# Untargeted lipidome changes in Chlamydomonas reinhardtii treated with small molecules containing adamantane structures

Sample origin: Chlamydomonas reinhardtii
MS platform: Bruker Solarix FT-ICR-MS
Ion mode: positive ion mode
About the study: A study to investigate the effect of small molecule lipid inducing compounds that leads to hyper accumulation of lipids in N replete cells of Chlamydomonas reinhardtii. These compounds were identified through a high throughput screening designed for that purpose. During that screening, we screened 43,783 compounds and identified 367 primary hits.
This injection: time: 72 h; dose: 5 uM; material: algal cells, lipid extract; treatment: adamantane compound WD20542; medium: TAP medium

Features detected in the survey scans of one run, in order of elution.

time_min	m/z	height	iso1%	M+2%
23.18	310.858	3.2e6	47	-
23.18	832.437	2.7e6	56	-
23.18	233.152	2.3e6	-	-
23.18	310.865	2.1e6	-	-
23.18	937.557	2.0e6	-	-
23.19	1940.450	4.6e6	-	-
23.19	1633.000	4.3e6	99	73
23.19	931.492	2.9e6	-	-
23.19	1944.664	2.8e6	-	-
23.19	950.540	2.1e6	-	-
23.20	794.554	8.6e6	54	15
23.20	832.571	7.2e6	55	20
23.20	764.523	4.9e6	46	-
23.20	1728.846	3.1e6	-	-
23.21	903.448	7.1e6	-	-
23.21	1667.048	6.2e6	113	66
23.21	832.494	3.3e6	54	-
23.21	374.281	3.0e6	42	-
23.21	767.523	2.6e6	-	-
23.21	794.435	2.1e6	65	-
23.21	800.509	2.1e6	53	-
23.21	1667.831	2.0e6	72	-
23.22	949.535	3.6e6	-	-
23.22	419.263	3.3e6	48	-
23.22	374.308	2.8e6	47	-
23.22	1752.864	2.0e6	121	-
23.24	419.248	7.2e6	49	-
23.24	959.522	5.4e6	-	-
23.24	1753.057	5.1e6	101	61
23.24	775.569	3.7e6	-	-
23.24	996.575	2.2e6	-	-
23.24	949.444	2.1e6	59	-
23.25	903.379	5.4e6	-	-
23.25	904.452	4.3e6	57	-
23.25	419.278	2.9e6	54	-
23.25	806.604	2.6e6	-	-
23.26	958.439	7.0e6	53	18
23.26	919.437	3.5e6	64	-
23.26	451.738	2.1e6	60	-
23.27	903.495	8.7e6	54	-
23.27	1658.004	3.7e6	78	52
23.27	374.276	3.4e6	43	-
23.27	479.274	3.0e6	58	-
23.27	891.462	2.9e6	77	-
23.27	794.485	2.1e6	-	-
23.28	919.527	7.7e6	-	-
23.28	374.256	7.2e6	44	-
23.28	1004.609	2.9e6	62	-
23.28	1199.734	2.3e6	-	-
23.28	375.316	2.1e6	51	-
23.28	778.568	2.1e6	-	-
23.29	774.565	7.9e6	-	-
23.29	768.487	5.5e6	53	-
23.29	764.499	2.9e6	-	-
23.29	919.367	2.9e6	63	-
23.29	824.588	1.9e6	49	-
23.30	1657.000	3.4e6	-	-
23.30	995.573	3.2e6	-	-
23.31	920.530	5.4e6	34	-
23.31	383.260	4.3e6	42	-
23.31	734.564	3.7e6	-	-
23.31	1198.729	3.4e6	-	-
23.32	808.618	4.4e6	-	-
23.32	939.478	4.3e6	72	50
23.32	432.723	2.6e6	-	-
23.34	865.423	7.4e6	65	22
23.34	865.358	6.7e6	61	19
23.34	867.505	4.0e6	25	-
23.34	919.489	3.8e6	63	-
23.34	809.594	2.3e6	-	-
23.34	949.499	1.9e6	69	-
23.35	909.457	3.8e6	-	-
23.35	774.453	3.6e6	54	-
23.35	792.457	2.2e6	53	-
23.36	808.494	2.3e6	-	-
23.37	792.543	4.6e6	55	-
23.37	808.590	4.0e6	-	-
23.37	808.544	2.9e6	57	-
23.38	733.514	8.0e6	-	-
23.38	375.279	5.7e6	45	-
23.38	892.455	4.7e6	-	-
23.38	366.260	4.1e6	47	-
23.38	758.529	3.0e6	-	-
23.38	792.505	2.9e6	-	-
23.38	374.271	2.4e6	-	-
23.38	809.622	2.1e6	-	-
23.39	774.528	6.0e6	-	-
23.39	891.348	4.5e6	-	-
23.39	905.506	2.7e6	-	-
23.39	366.276	2.1e6	46	-
23.39	732.405	2.0e6	47	-
23.40	891.412	3.4e6	-	-
23.41	802.566	1.9e6	-	-
23.42	891.452	6.2e6	-	-
23.42	388.270	5.8e6	38	-
23.42	1932.047	5.1e6	-	-
23.42	750.408	4.7e6	44	-
23.42	388.296	2.0e6	42	-
23.42	702.510	1.9e6	-	-
23.43	758.575	3.5e6	-	-
23.43	758.552	3.5e6	60	-
23.43	869.500	3.4e6	70	-
23.43	388.289	2.0e6	45	-
23.43	922.642	2.0e6	57	-
23.45	754.521	6.6e6	-	-
23.45	759.534	2.0e6	-	-
23.45	869.452	1.9e6	59	-
23.47	869.531	4.3e6	62	-
23.47	645.280	1.9e6	-	-
23.48	964.458	2.7e6	-	-
23.48	772.527	2.6e6	-	-
23.48	923.688	2.0e6	-	-
23.49	1690.902	6.6e6	95	-
23.49	917.509	3.8e6	57	-
23.49	578.479	2.7e6	-	-
23.49	802.596	2.1e6	45	-
23.50	885.488	6.5e6	58	-
23.50	838.497	3.4e6	-	-
23.50	728.484	3.2e6	45	-
23.50	963.375	2.9e6	67	-
23.50	888.543	2.7e6	-	-
23.50	778.591	2.5e6	-	-
23.50	991.543	2.5e6	-	-
23.51	963.454	4.8e6	-	-
23.51	1606.896	3.1e6	-	-
23.51	774.542	2.9e6	-	-
23.51	1646.877	2.3e6	-	-
23.51	922.599	2.3e6	72	-
23.52	837.391	5.6e6	46	-
23.52	1690.469	5.1e6	97	54
23.52	1574.961	3.3e6	80	-
23.52	933.544	2.5e6	-	-
23.52	418.737	2.1e6	49	-
23.52	288.742	2.0e6	-	-
23.53	385.257	8.4e6	45	-
23.53	577.444	5.4e6	40	-
23.55	1523.045	5.4e6	87	51
23.55	427.281	4.8e6	49	-
23.55	1673.994	3.8e6	90	52
23.55	947.561	2.8e6	-	-
23.55	959.580	2.2e6	-	-
23.55	377.270	2.2e6	-	-
23.56	922.685	3.3e6	-	-
23.56	1692.752	2.8e6	-	-
23.56	573.477	2.6e6	-	-
23.57	837.452	8.2e6	38	-
23.57	887.539	5.7e6	-	-
23.57	427.265	5.6e6	45	-
23.57	385.278	4.6e6	43	-
23.57	812.595	3.9e6	51	-
23.57	1583.964	3.6e6	-	-
23.57	1732.416	1.9e6	-	-
23.58	427.317	3.8e6	44	-
23.58	435.780	3.5e6	55	-
23.58	1600.500	3.0e6	92	50
23.58	385.313	3.0e6	43	-
23.59	435.746	8.3e6	54	-
23.59	978.601	8.2e6	81	-
23.59	1517.010	5.4e6	76	47
23.59	747.497	5.4e6	64	-
23.59	576.496	5.4e6	-	-
23.59	1600.795	3.6e6	91	49
23.59	838.616	3.5e6	74	-
23.59	435.817	3.0e6	55	-
23.59	811.582	2.5e6	-	-
23.59	385.270	2.5e6	-	-
23.59	377.304	2.3e6	-	-
23.59	739.491	2.0e6	-	-
23.60	764.412	8.4e6	44	-
23.60	435.763	5.0e6	47	-
23.60	575.429	3.6e6	41	-
23.60	832.582	2.2e6	-	-
23.61	1510.974	8.3e6	80	45
23.61	871.345	4.9e6	59	-
23.61	1729.406	4.1e6	115	83
23.61	1642.770	3.8e6	54	-
23.61	1584.969	3.5e6	52	-
23.61	382.240	3.2e6	40	-
23.61	948.563	2.5e6	-	-
23.61	756.522	2.2e6	-	-
23.61	951.570	2.2e6	-	-
23.62	575.479	7.9e6	40	-
23.62	1729.712	7.0e6	105	77
23.62	1172.612	4.8e6	86	52
23.62	738.487	4.6e6	-	-
23.62	1200.749	3.9e6	71	34
23.62	377.250	3.4e6	52	-
23.62	1733.845	2.5e6	-	-
23.63	1088.533	7.4e6	-	-
23.63	755.487	5.9e6	31	-
23.63	1936.285	5.6e6	-	-
23.63	755.436	4.8e6	-	-
23.63	1940.480	4.8e6	-	-
23.63	1927.952	4.1e6	-	-
23.63	1923.810	2.9e6	-	-
23.63	1732.122	2.2e6	86	-
23.63	1706.046	2.2e6	82	54
23.65	908.604	5.6e6	48	-
23.65	1932.071	5.2e6	-	-
23.65	1646.474	3.5e6	-	-
